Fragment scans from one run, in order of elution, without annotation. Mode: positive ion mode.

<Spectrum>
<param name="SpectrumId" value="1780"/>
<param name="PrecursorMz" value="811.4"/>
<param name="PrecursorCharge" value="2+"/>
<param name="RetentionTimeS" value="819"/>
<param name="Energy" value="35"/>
<peak_mz>308.3 666.2 680.1 681.1 722.6 727.8 736.6 737.6 788.1 789.1 793.5 994.6 1065.5 1066.7 1164.7 1165.7 1221.7 1222.7</peak_mz>
<y>44 125 581 106 162 54 999 187 161 56 63 49 91 52 208 99 81 58</y>
</Spectrum>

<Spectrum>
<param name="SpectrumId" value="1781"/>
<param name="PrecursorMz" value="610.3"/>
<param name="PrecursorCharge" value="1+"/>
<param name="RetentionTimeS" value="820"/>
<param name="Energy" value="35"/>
<peak_mz>195.1 236.2 365.3 366.3 368.2 395.2 397.3 398.4 436.2 448.3 449.3 577.3 578.4</peak_mz>
<y>172 93 118 49 110 46 999 236 112 957 228 246 78</y>
</Spectrum>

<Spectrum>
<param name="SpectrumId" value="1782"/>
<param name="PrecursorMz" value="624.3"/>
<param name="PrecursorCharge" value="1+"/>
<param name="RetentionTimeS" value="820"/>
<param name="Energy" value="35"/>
<peak_mz>265.2 381.2 395.3 413.3 426.9 444.8 450.4 593.3 607.4 608.4</peak_mz>
<y>172 71 154 498 87 87 44 145 999 91</y>
</Spectrum>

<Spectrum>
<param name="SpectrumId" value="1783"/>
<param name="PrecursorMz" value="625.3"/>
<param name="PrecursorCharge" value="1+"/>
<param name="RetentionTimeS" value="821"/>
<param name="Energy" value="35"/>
<peak_mz>265.2 266.2 381.2 382.1 395.4 396.3 411.4 413.3 414.3 426.8 444.8 593.4 607.3 608.3</peak_mz>
<y>311 53 109 43 153 66 73 365 108 83 177 137 999 372</y>
</Spectrum>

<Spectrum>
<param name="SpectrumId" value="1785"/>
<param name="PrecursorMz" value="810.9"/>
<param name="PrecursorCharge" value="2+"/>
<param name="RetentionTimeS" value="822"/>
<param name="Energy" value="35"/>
<peak_mz>666.2 667.1 679.9 680.6 681.6 722.6 723.3 727.8 736.7 737.6 788.2 793.3 994.5 1065.5 1066.6 1164.6 1165.7 1166.7 1221.7 1222.7</peak_mz>
<y>199 41 358 379 45 87 64 50 999 222 146 115 51 76 65 215 118 50 79 71</y>
</Spectrum>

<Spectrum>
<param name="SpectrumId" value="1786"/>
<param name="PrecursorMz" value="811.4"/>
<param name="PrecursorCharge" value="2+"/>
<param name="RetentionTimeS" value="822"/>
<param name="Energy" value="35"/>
<peak_mz>665.9 666.5 680.1 681.1 722.7 723.6 727.6 736.6 737.6 788.1 789.0 793.3 794.1 994.6 1065.7 1066.7 1164.6 1165.6 1221.7 1222.7</peak_mz>
<y>122 65 548 118 170 42 60 999 250 106 66 81 43 48 90 46 208 120 78 62</y>
</Spectrum>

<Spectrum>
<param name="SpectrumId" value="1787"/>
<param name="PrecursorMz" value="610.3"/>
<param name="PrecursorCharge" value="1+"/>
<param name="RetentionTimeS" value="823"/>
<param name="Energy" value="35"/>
<peak_mz>195.2 236.3 365.2 366.3 368.2 396.5 397.3 398.3 436.2 437.2 448.2 449.2 450.4 577.4 578.4</peak_mz>
<y>142 89 135 77 110 98 999 285 160 54 986 214 40 243 95</y>
</Spectrum>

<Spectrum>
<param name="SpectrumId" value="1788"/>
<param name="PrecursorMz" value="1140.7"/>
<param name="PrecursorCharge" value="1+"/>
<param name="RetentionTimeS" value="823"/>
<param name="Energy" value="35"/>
<peak_mz>914.6 1010.7 1053.6 1081.7 1082.7 1083.7 1084.8 1121.8 1122.8 1123.8</peak_mz>
<y>61 81 40 999 583 268 43 380 203 54</y>
</Spectrum>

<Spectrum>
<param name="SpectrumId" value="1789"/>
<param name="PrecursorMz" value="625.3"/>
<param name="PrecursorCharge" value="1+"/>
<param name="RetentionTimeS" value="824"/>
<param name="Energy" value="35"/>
<peak_mz>195.2 265.1 266.3 381.4 395.3 396.4 411.2 412.5 413.3 414.4 426.8 427.7 444.6 534.3 593.3 594.4 607.4 608.5</peak_mz>
<y>50 227 43 80 208 46 88 61 432 91 118 41 87 71 124 87 999 407</y>
</Spectrum>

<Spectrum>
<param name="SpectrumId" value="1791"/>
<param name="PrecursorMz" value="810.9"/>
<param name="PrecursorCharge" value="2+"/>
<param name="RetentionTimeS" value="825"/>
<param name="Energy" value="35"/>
<peak_mz>666.1 667.0 680.1 681.1 722.9 727.7 736.6 737.6 788.3 789.3 994.6 1065.6 1164.7 1165.6 1166.7 1221.7 1222.7</peak_mz>
<y>192 53 707 94 199 90 999 269 247 44 46 97 231 155 50 117 47</y>
</Spectrum>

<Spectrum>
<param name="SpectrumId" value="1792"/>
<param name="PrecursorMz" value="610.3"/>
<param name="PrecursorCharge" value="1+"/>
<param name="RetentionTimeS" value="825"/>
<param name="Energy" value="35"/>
<peak_mz>195.1 224.2 236.3 365.3 368.2 397.3 398.3 436.3 448.3 449.3 450.4 577.3 578.4</peak_mz>
<y>150 43 79 129 91 999 241 118 977 234 44 214 98</y>
</Spectrum>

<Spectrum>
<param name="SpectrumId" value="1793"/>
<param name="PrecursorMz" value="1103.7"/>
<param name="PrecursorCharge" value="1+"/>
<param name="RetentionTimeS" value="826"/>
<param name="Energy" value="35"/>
<peak_mz>485.4 486.5 607.4 632.4 647.4 648.3 665.3 666.4 667.4 834.5 859.4 892.6 893.4 970.6 1043.5 1044.5 1045.6 1083.8 1084.8</peak_mz>
<y>142 88 116 41 220 83 999 364 115 74 45 96 73 49 245 255 52 189 124</y>
</Spectrum>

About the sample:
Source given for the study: Glycine max
Instrument: LTQ-FT (Thermo Fisher Scientific)
Sample: cultivar: Kamogawashichiri; tissue: green seed; organism: Glycine max
Study: Comparison of seed metabolites among soybean varieties
Accession: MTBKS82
